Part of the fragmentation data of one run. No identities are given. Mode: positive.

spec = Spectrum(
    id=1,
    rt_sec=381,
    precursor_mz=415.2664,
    mz_array=np.array([88.043,97.066,97.100,115.073,143.070,165.164,173.098,179.073,179.148,203.146,213.160,219.215,227.121,262.140,273.123,349.308,357.188,357.261,379.292,381.338,395.271,395.332,397.292,398.312,399.269,412.778,413.320,415.265]),
    intensity_array=np.array([4,4,5,8,5,5,7,6,5,4,4,7,5,5,4,5,4,11,7,5,7,5,12,4,6,4,5,100])
)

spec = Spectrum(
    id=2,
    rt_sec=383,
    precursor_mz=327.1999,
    mz_array=np.array([92.058,95.087,105.070,111.044,117.104,121.101,137.132,147.113,159.012,169.034,171.100,177.105,183.146,185.032,189.126,199.128,225.145,231.214,245.225,251.196,267.272,268.270,291.230,307.259,308.278,309.240,325.276,325.318]),
    intensity_array=np.array([38,35,36,36,47,36,38,37,57,36,41,36,45,40,39,35,44,48,67,53,80,48,100,48,39,85,39,49])
)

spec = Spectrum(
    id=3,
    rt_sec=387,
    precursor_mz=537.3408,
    mz_array=np.array([99.077,125.097,151.111,163.112,165.087,167.104,187.136,201.148,211.094,215.142,235.155,275.198,375.220,393.225,419.193,463.312,465.267,519.308,519.319,520.332,521.341,522.342,534.299,534.367,535.260,535.320,535.365,537.342]),
    intensity_array=np.array([16,17,24,17,14,13,21,14,20,14,15,25,13,15,12,13,13,18,14,13,16,13,19,28,13,12,19,100])
)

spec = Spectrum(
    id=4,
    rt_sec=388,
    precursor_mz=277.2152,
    mz_array=np.array([82.072,83.088,91.050,95.084,109.098,121.099,125.096,133.102,138.041,138.132,145.101,147.080,149.022,149.096,151.114,161.134,165.127,173.132,175.110,178.797,179.106,180.143,193.123,221.127,235.164,241.195,243.218,261.218]),
    intensity_array=np.array([39,45,38,41,89,39,41,49,39,38,53,43,100,38,97,64,41,43,38,48,43,46,38,47,43,54,50,57])
)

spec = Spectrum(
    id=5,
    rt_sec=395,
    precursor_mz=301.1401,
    mz_array=np.array([95.084,102.051,109.067,109.100,111.115,119.089,121.105,153.129,161.144,203.095,205.197,219.209,221.230,223.203,235.197,239.240,240.244,241.214,246.222,254.272,263.232,264.241,266.248,267.230,284.259,291.218,299.347,301.141]),
    intensity_array=np.array([4,3,3,4,2,3,3,2,2,5,2,2,2,2,2,4,4,2,2,2,2,4,9,6,9,2,6,100])
)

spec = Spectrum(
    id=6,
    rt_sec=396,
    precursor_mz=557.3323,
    mz_array=np.array([105.072,125.097,133.085,149.097,171.102,175.108,185.099,190.109,191.121,227.126,279.222,291.194,301.145,369.226,370.219,371.241,395.200,409.274,413.217,469.328,497.342,523.353,537.336,539.319,540.317,555.325,555.383,557.325]),
    intensity_array=np.array([34,58,45,34,41,39,32,36,34,100,44,36,54,82,35,63,33,36,57,36,45,39,35,45,39,47,47,95])
)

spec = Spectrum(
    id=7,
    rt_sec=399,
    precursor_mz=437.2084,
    mz_array=np.array([133.090,135.086,141.168,145.118,146.125,147.121,149.022,160.996,186.014,189.156,195.011,217.053,223.041,235.060,251.076,253.074,279.057,297.063,298.067,298.115,299.135,307.135,353.125,371.011,409.182,410.190,435.236,437.210]),
    intensity_array=np.array([19,17,17,19,24,19,26,17,18,19,42,27,32,23,29,20,21,28,17,16,16,100,33,24,21,18,21,89])
)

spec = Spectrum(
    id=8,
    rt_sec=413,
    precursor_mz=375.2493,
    mz_array=np.array([95.085,101.059,107.085,109.108,111.117,121.100,122.102,149.100,151.101,161.129,177.010,185.085,185.123,212.141,215.143,243.033,272.125,295.167,302.183,315.215,331.266,355.316,356.704,361.288,369.226,373.121,373.253,375.250]),
    intensity_array=np.array([8,7,6,7,7,8,6,6,9,6,6,6,7,7,6,6,6,6,6,7,6,11,8,6,6,10,18,100])
)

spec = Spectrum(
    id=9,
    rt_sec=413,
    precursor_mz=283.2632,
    mz_array=np.array([85.102,93.066,95.084,97.101,109.100,111.116,121.099,129.091,135.114,139.114,145.099,157.123,167.144,171.138,176.077,177.164,186.155,195.174,220.235,225.103,238.247,247.239,248.240,249.221,252.143,265.253,267.159,267.202]),
    intensity_array=np.array([100,36,50,93,60,29,65,59,30,42,49,31,56,52,37,29,42,46,34,29,28,37,33,54,30,85,32,29])
)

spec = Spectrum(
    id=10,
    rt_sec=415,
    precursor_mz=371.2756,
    mz_array=np.array([93.079,99.043,109.104,131.070,147.113,149.124,181.168,207.175,221.136,227.133,228.135,247.133,320.670,325.330,327.294,328.205,335.296,342.016,343.031,351.293,352.705,353.305,354.325,355.271,356.903,369.267,369.293,371.277]),
    intensity_array=np.array([6,6,6,5,5,5,5,5,5,7,6,5,5,5,8,5,6,7,8,6,6,7,5,5,6,8,7,100])
)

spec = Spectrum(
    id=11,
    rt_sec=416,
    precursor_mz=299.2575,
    mz_array=np.array([83.085,87.043,93.071,97.099,99.080,100.078,111.115,113.096,123.115,124.116,125.097,127.110,129.091,137.129,151.109,153.127,160.123,193.156,197.135,221.195,235.234,239.229,245.219,253.253,254.253,263.234,281.246,299.256]),
    intensity_array=np.array([12,11,11,27,18,11,15,11,12,11,17,12,15,13,13,21,11,16,11,12,15,15,16,22,16,14,27,100])
)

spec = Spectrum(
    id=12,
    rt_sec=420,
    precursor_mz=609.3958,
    mz_array=np.array([125.061,125.132,133.083,139.078,143.094,161.138,167.150,183.119,195.097,213.119,309.190,311.266,321.213,337.237,339.246,388.734,408.271,413.353,417.312,421.315,427.365,431.358,433.318,444.370,445.360,606.405,607.376,609.397]),
    intensity_array=np.array([5,6,10,5,5,8,5,6,6,5,9,5,6,7,6,5,5,8,6,7,5,5,7,6,7,8,13,100])
)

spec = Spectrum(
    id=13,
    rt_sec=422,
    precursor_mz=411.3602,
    mz_array=np.array([97.068,98.075,105.071,111.113,133.082,135.093,135.118,151.148,157.100,165.092,185.132,191.177,201.129,203.104,253.135,261.268,267.169,271.154,272.156,281.244,393.351,394.357,395.321,409.213,409.263,409.296,409.350,411.360]),
    intensity_array=np.array([14,12,18,17,13,16,13,15,24,14,16,15,13,22,14,13,15,23,17,14,18,12,18,26,15,14,14,100])
)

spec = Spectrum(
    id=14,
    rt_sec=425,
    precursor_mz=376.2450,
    mz_array=np.array([95.083,109.098,111.075,133.088,157.098,171.085,175.160,177.060,189.088,195.126,200.128,214.085,235.008,240.113,261.154,266.135,314.269,316.221,324.201,336.183,356.280,357.305,360.255,360.295,363.707,367.207,374.286,376.244]),
    intensity_array=np.array([8,10,8,11,11,11,13,8,9,18,10,10,9,9,9,11,8,31,9,9,9,9,15,10,8,12,9,100])
)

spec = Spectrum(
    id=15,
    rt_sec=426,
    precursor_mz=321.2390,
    mz_array=np.array([95.086,97.100,119.998,123.114,125.094,151.110,165.130,167.109,173.132,175.152,179.087,188.086,202.172,203.185,225.165,233.159,235.066,235.148,239.125,265.145,286.161,289.101,301.060,305.252,311.214,319.181,319.206,321.237]),
    intensity_array=np.array([10,9,9,9,10,10,10,12,12,10,10,9,12,16,10,10,9,8,13,9,10,10,9,8,9,8,9,100])
)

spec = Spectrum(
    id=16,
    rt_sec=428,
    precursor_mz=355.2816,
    mz_array=np.array([93.068,109.104,115.081,121.100,135.117,153.110,163.149,200.128,235.203,253.147,273.256,282.286,301.267,307.295,311.154,317.219,331.297,331.327,332.306,336.307,337.172,337.267,337.289,339.267,342.190,343.720,353.354,355.282]),
    intensity_array=np.array([8,7,8,13,8,8,7,13,7,7,12,7,7,10,7,8,13,7,12,8,7,8,11,11,7,7,22,100])
)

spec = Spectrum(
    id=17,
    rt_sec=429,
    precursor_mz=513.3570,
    mz_array=np.array([83.051,105.070,121.103,123.117,173.130,176.138,186.139,187.146,191.177,203.140,204.142,204.185,221.186,231.169,241.116,245.149,349.222,389.299,393.307,411.321,434.203,435.326,453.332,493.307,495.369,497.358,511.349,513.353]),
    intensity_array=np.array([35,44,50,41,41,34,33,33,84,48,39,36,43,40,33,35,36,33,46,34,38,44,79,36,36,34,82,100])
)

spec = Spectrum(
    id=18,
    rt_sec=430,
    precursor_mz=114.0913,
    mz_array=np.array([96.078,114.090]),
    intensity_array=np.array([9,100])
)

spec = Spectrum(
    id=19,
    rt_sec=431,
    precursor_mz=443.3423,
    mz_array=np.array([97.063,97.100,109.103,111.117,119.089,120.089,137.095,141.132,163.117,163.154,184.137,191.177,217.198,227.142,233.161,285.215,287.279,303.151,369.294,409.335,423.319,425.332,425.382,426.341,427.354,441.302,441.339,441.387]),
    intensity_array=np.array([36,35,62,53,37,45,46,40,33,55,35,44,48,42,34,40,39,34,34,37,74,43,33,74,68,47,100,37])
)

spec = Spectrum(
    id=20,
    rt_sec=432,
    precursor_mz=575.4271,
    mz_array=np.array([123.041,144.083,151.147,159.113,161.130,187.150,213.168,227.176,229.160,245.189,255.213,287.270,327.244,329.174,360.201,395.368,396.363,401.275,413.376,414.383,415.381,441.199,505.414,555.393,556.515,557.413,572.381,573.387]),
    intensity_array=np.array([10,8,8,8,8,7,7,6,8,7,9,8,7,6,6,28,8,8,100,27,12,6,7,10,7,8,8,21])
)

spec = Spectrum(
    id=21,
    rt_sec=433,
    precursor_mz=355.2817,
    mz_array=np.array([97.102,99.080,100.072,101.043,111.082,173.124,177.060,183.099,195.097,196.133,211.183,213.045,213.126,241.183,245.221,247.217,263.234,312.685,313.287,318.287,321.309,331.304,331.325,336.284,340.297,353.207,353.257,355.281]),
    intensity_array=np.array([37,31,29,17,17,29,16,40,17,22,17,19,17,16,25,16,39,17,16,26,17,19,21,21,21,16,20,100])
)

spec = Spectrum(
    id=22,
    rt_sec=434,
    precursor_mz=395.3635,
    mz_array=np.array([83.084,107.070,107.084,137.129,139.148,157.099,161.134,175.112,183.207,191.178,195.121,195.178,196.130,199.072,253.248,271.227,278.199,297.250,308.666,321.176,323.238,377.326,378.325,379.298,385.222,393.294,393.357,395.361]),
    intensity_array=np.array([42,37,50,37,55,36,59,38,34,35,50,45,35,37,35,51,35,44,34,36,37,54,71,47,36,42,45,100])
)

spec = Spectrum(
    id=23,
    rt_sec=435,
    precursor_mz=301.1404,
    mz_array=np.array([83.087,95.083,97.066,123.112,129.068,133.097,136.121,137.129,138.060,138.102,148.118,149.131,152.152,161.139,203.146,204.145,227.055,235.243,239.236,245.223,263.238,265.247,281.155,281.241,282.277,284.257,285.200,301.138]),
    intensity_array=np.array([20,15,15,19,21,16,17,29,18,15,18,16,15,21,15,15,15,25,17,16,32,31,15,15,42,18,16,100])
)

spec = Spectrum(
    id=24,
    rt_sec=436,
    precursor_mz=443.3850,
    mz_array=np.array([95.085,113.101,121.099,123.115,125.064,125.094,131.083,135.118,137.099,147.113,157.100,163.148,165.162,173.093,175.147,189.167,191.177,203.178,205.155,207.215,217.192,243.205,245.226,263.237,407.330,425.370,426.385,441.329]),
    intensity_array=np.array([57,40,71,51,41,46,47,58,61,46,50,100,43,49,53,56,59,43,45,41,44,41,62,69,44,65,54,48])
)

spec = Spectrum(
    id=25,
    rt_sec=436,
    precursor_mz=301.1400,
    mz_array=np.array([95.087,107.085,109.101,119.084,121.100,123.115,137.095,139.116,145.104,165.160,183.167,187.152,231.211,244.129,246.227,257.232,261.153,263.181,263.235,267.212,279.169,281.242,282.276,285.220,290.150,299.105,299.255,301.141]),
    intensity_array=np.array([12,12,15,13,16,12,13,11,10,14,10,11,10,11,18,14,12,12,13,18,11,18,18,25,11,12,14,100])
)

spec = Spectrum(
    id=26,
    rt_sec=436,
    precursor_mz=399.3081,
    mz_array=np.array([86.066,96.092,97.067,98.984,123.084,135.121,153.162,157.104,163.144,175.147,217.163,227.172,283.173,285.247,299.161,365.303,373.271,375.225,377.280,379.334,380.318,382.247,382.336,383.294,383.339,397.312,397.347,399.309]),
    intensity_array=np.array([5,7,6,6,5,7,10,6,6,5,7,6,6,6,9,7,6,6,5,6,6,6,9,8,7,9,8,100])
)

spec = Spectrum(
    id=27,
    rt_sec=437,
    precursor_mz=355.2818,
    mz_array=np.array([85.102,95.087,96.092,100.076,109.102,121.103,135.079,135.121,147.084,148.092,149.130,177.129,183.098,202.076,203.186,217.148,221.154,263.237,264.043,279.268,310.314,313.287,319.312,333.325,337.278,339.403,350.312,355.282]),
    intensity_array=np.array([10,9,11,29,12,11,9,9,9,13,10,11,12,14,9,10,8,9,8,8,11,12,9,10,14,9,11,100])
)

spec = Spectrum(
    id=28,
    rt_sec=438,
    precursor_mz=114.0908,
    mz_array=np.array([89.687,97.065,114.090]),
    intensity_array=np.array([5,13,100])
)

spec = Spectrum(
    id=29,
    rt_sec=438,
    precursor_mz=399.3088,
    mz_array=np.array([88.040,97.099,121.100,138.088,140.067,140.145,144.107,157.002,171.098,195.103,199.095,216.185,223.261,280.812,287.208,296.251,299.165,300.682,319.267,327.168,352.351,357.230,363.325,379.295,384.283,397.293,397.376,399.306]),
    intensity_array=np.array([11,9,8,9,13,10,8,12,7,8,9,8,9,9,7,8,7,8,8,8,7,7,9,7,9,13,10,100])
)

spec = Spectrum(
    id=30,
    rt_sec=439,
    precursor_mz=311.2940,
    mz_array=np.array([85.100,86.101,95.048,95.085,97.097,111.086,121.101,123.118,125.097,129.071,135.117,149.137,167.153,171.140,191.181,195.175,209.191,215.117,235.240,242.222,275.271,288.176,288.703,291.164,291.188,293.251,293.285,311.291]),
    intensity_array=np.array([68,39,37,63,64,52,63,38,40,39,49,67,44,41,53,50,100,37,41,37,88,37,37,41,48,52,60,60])
)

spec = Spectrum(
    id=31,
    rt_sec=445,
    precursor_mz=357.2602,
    mz_array=np.array([76.033,97.064,97.100,101.059,114.094,123.113,135.116,136.123,149.134,172.141,190.131,191.177,197.191,217.125,247.242,257.139,262.169,296.332,301.288,323.221,332.305,337.267,338.343,339.343,342.287,347.195,355.278,357.263]),
    intensity_array=np.array([8,10,11,14,10,16,9,9,12,9,11,10,9,10,8,9,9,8,10,10,9,12,53,10,9,9,39,100])
)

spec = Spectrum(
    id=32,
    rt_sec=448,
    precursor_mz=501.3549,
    mz_array=np.array([81.072,107.086,109.103,121.100,135.091,137.059,153.088,166.128,177.163,181.085,182.096,189.123,191.180,202.130,221.141,235.124,272.112,289.155,294.211,309.225,313.284,369.311,395.251,436.322,452.377,499.291,499.354,501.352]),
    intensity_array=np.array([15,26,18,15,17,42,15,15,19,26,17,18,32,15,16,15,17,17,21,18,16,17,15,17,17,19,49,100])
)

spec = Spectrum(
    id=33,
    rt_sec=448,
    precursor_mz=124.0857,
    mz_array=np.array([98.023,107.058,124.086]),
    intensity_array=np.array([8,8,100])
)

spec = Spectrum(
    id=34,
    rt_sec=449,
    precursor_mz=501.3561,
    mz_array=np.array([85.100,99.039,112.094,123.082,141.059,181.084,183.148,186.120,223.109,225.158,231.127,253.162,257.241,269.229,345.189,377.218,423.329,423.753,425.328,441.339,442.319,457.270,463.314,473.362,482.374,483.388,498.383,499.372]),
    intensity_array=np.array([50,76,62,74,48,44,46,46,49,46,52,51,50,47,45,46,79,48,48,48,50,46,51,87,100,62,46,85])
)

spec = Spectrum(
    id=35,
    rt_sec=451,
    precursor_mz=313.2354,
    mz_array=np.array([85.098,108.089,112.119,125.095,130.084,134.103,137.100,140.121,150.028,154.076,157.124,159.114,163.146,168.143,173.135,181.085,185.156,187.136,189.159,194.984,239.184,267.133,267.234,275.282,277.282,279.222,290.180,313.236]),
    intensity_array=np.array([5,5,4,4,4,4,6,5,5,5,4,4,4,4,4,5,5,5,4,5,4,4,4,5,4,5,4,100])
)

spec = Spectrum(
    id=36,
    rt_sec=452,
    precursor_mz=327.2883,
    mz_array=np.array([95.085,97.102,98.958,99.043,107.082,133.102,135.114,137.092,141.095,141.123,147.120,170.129,183.170,190.167,209.121,215.178,235.207,245.236,268.265,273.261,285.277,291.146,291.197,291.263,310.285,311.235,325.270,327.284]),
    intensity_array=np.array([40,39,68,37,42,52,41,37,45,36,56,37,36,39,48,39,39,37,39,36,48,37,41,66,46,49,44,100])
)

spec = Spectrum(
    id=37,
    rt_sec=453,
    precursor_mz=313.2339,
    mz_array=np.array([85.104,95.083,99.078,107.082,111.079,115.071,121.102,125.099,133.104,137.129,165.128,167.111,181.085,188.121,199.139,201.187,209.123,211.166,225.183,235.249,254.141,268.187,289.175,293.284,295.224,311.263,311.291,313.235]),
    intensity_array=np.array([8,8,11,6,10,9,8,9,6,8,8,8,6,9,6,8,7,7,8,6,7,7,7,6,8,5,5,100])
)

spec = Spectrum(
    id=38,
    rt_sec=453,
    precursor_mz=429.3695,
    mz_array=np.array([98.105,133.104,135.119,162.142,177.166,187.153,207.174,212.151,227.184,241.088,256.263,259.203,270.098,285.257,311.235,311.270,325.249,340.278,351.317,353.312,381.315,382.326,393.347,411.318,411.364,412.365,427.318,429.373]),
    intensity_array=np.array([9,9,9,13,9,9,9,9,9,13,8,8,10,10,10,8,13,10,11,11,27,19,10,9,30,17,100,54])
)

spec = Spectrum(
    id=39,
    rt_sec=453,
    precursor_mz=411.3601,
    mz_array=np.array([93.070,107.086,121.103,125.092,130.084,139.111,141.090,144.093,149.137,155.106,169.122,175.150,183.118,193.125,205.128,212.161,229.178,235.145,250.192,253.293,259.209,271.207,310.232,311.221,314.251,383.367,393.344,411.360]),
    intensity_array=np.array([15,18,17,43,14,25,15,16,14,16,17,14,22,16,14,16,16,15,14,15,16,23,16,15,14,18,29,100])
)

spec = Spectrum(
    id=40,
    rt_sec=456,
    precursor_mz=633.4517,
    mz_array=np.array([95.086,147.082,163.150,169.099,190.169,203.180,207.127,215.131,252.177,264.194,271.178,282.279,283.265,287.180,301.140,309.271,317.177,335.293,411.366,412.353,429.367,436.338,508.368,613.408,615.433,631.421,631.530,633.453]),
    intensity_array=np.array([5,5,7,4,4,5,5,4,4,5,4,4,12,5,4,6,6,5,6,4,9,4,5,7,5,34,4,100])
)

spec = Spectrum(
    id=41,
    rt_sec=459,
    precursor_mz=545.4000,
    mz_array=np.array([89.059,91.055,108.078,172.100,235.130,237.113,241.183,250.092,265.139,267.124,267.157,268.164,283.261,286.238,334.214,377.280,381.303,383.294,404.252,405.219,406.229,483.330,485.363,525.428,535.292,543.350,543.391,545.401]),
    intensity_array=np.array([4,3,3,4,4,4,3,3,4,4,6,3,5,4,3,4,4,5,3,4,4,4,3,5,4,7,5,100])
)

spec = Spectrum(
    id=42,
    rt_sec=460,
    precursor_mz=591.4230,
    mz_array=np.array([96.050,101.057,146.104,153.056,173.072,198.041,243.151,272.194,313.240,319.190,322.192,375.320,387.238,393.349,394.350,411.362,412.362,413.368,429.365,430.243,465.241,571.398,588.395,588.402,589.337,589.425,589.868,591.426]),
    intensity_array=np.array([11,5,5,6,5,6,5,6,5,7,5,9,5,9,6,100,32,11,7,5,5,6,7,10,7,38,5,28])
)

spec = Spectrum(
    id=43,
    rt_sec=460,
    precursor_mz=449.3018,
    mz_array=np.array([125.064,133.060,138.140,161.129,171.137,183.120,185.128,185.132,189.165,219.133,247.165,271.207,275.271,387.331,411.320,411.363,420.349,429.302,429.353,430.312,430.345,431.354,432.359,435.364,447.307,447.349,447.382,449.301]),
    intensity_array=np.array([7,8,8,9,9,7,8,7,9,10,9,11,8,7,12,8,10,9,10,10,9,10,9,13,9,7,7,100])
)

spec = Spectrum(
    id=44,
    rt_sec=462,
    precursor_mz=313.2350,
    mz_array=np.array([97.104,111.119,112.956,113.058,114.100,125.095,125.132,127.111,129.118,131.084,133.104,137.095,157.121,163.111,189.091,209.195,214.158,248.240,253.148,267.273,279.205,294.279,295.115,295.194,295.259,306.198,310.373,313.234]),
    intensity_array=np.array([9,11,10,8,11,10,13,9,8,9,10,8,9,8,13,8,9,10,9,8,8,11,9,10,9,11,12,100])
)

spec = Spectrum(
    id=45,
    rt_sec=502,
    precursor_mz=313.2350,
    mz_array=np.array([85.098,107.091,125.059,163.116,167.111,167.142,177.118,184.137,190.134,199.145,202.147,208.106,222.970,224.004,226.145,229.028,266.040,269.279,277.179,277.223,279.135,291.170,295.157,295.208,295.296,302.190,311.218,313.235]),
    intensity_array=np.array([7,8,10,9,7,6,6,8,7,5,7,8,6,7,5,5,6,9,5,7,4,9,6,10,8,9,6,100])
)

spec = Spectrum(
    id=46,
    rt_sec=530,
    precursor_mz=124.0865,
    mz_array=np.array([123.053,123.090,123.892,123.967,124.036,124.087]),
    intensity_array=np.array([2,13,1,5,4,100])
)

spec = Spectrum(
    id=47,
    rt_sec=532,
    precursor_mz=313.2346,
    mz_array=np.array([99.045,115.964,116.968,119.082,122.104,137.087,143.085,153.085,156.009,158.988,165.054,186.128,189.123,196.065,199.044,212.080,242.244,250.154,253.239,256.117,267.146,274.145,286.080,291.085,293.172,302.694,311.258,313.234]),
    intensity_array=np.array([4,3,4,3,5,3,3,4,3,4,3,4,3,3,3,6,4,4,4,3,4,3,4,4,5,5,7,100])
)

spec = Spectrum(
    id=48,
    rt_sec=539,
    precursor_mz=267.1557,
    mz_array=np.array([87.042,100.078,101.057,121.102,122.104,152.059,169.068,172.093,173.093,173.860,185.131,186.113,191.180,205.935,207.132,208.092,211.114,224.126,227.163,248.112,249.142,249.184,250.164,252.117,265.132,267.157]),
    intensity_array=np.array([20,6,10,10,9,10,4,26,8,7,6,37,3,10,8,10,6,9,9,10,20,9,12,9,5,100])
)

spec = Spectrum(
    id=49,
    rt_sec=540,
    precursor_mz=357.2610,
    mz_array=np.array([95.061,100.072,107.068,109.062,111.113,114.060,136.084,139.108,160.010,163.151,174.133,191.097,207.086,213.243,255.081,271.210,279.198,293.158,294.173,312.130,313.185,315.158,338.345,352.145,355.143,355.185,355.280,357.261]),
    intensity_array=np.array([3,3,6,3,3,3,4,3,3,3,3,3,3,3,2,3,2,2,3,2,2,3,3,2,2,2,19,100])
)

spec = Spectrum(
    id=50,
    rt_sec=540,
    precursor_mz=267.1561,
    mz_array=np.array([85.104,100.049,101.057,138.093,149.136,163.108,172.096,179.105,184.051,186.113,187.111,187.138,191.185,202.150,205.128,209.120,215.172,216.946,222.192,224.158,244.017,249.139,250.139,251.162,252.117,264.857,265.142,267.157]),
    intensity_array=np.array([4,5,7,5,8,4,21,6,5,24,4,5,6,4,5,4,4,8,6,6,5,5,3,3,5,4,4,100])
)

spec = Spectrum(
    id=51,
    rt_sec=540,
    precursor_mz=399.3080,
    mz_array=np.array([95.085,101.093,125.055,143.004,147.116,165.169,166.090,167.086,169.096,199.075,201.074,215.178,225.097,263.277,284.257,299.174,329.210,330.242,332.874,342.280,359.220,381.314,397.176,397.219,397.284,397.416,397.461,399.308]),
    intensity_array=np.array([6,9,5,7,5,6,5,5,6,6,5,5,5,5,6,5,5,5,5,4,5,5,5,5,5,6,4,100])
)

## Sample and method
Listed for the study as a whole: Homo sapiens, environmental samples
Mass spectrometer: maXis
Preparation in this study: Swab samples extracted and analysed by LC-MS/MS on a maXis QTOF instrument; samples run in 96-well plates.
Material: house wall surface
Data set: Amazon skin and environmental samples
Accession: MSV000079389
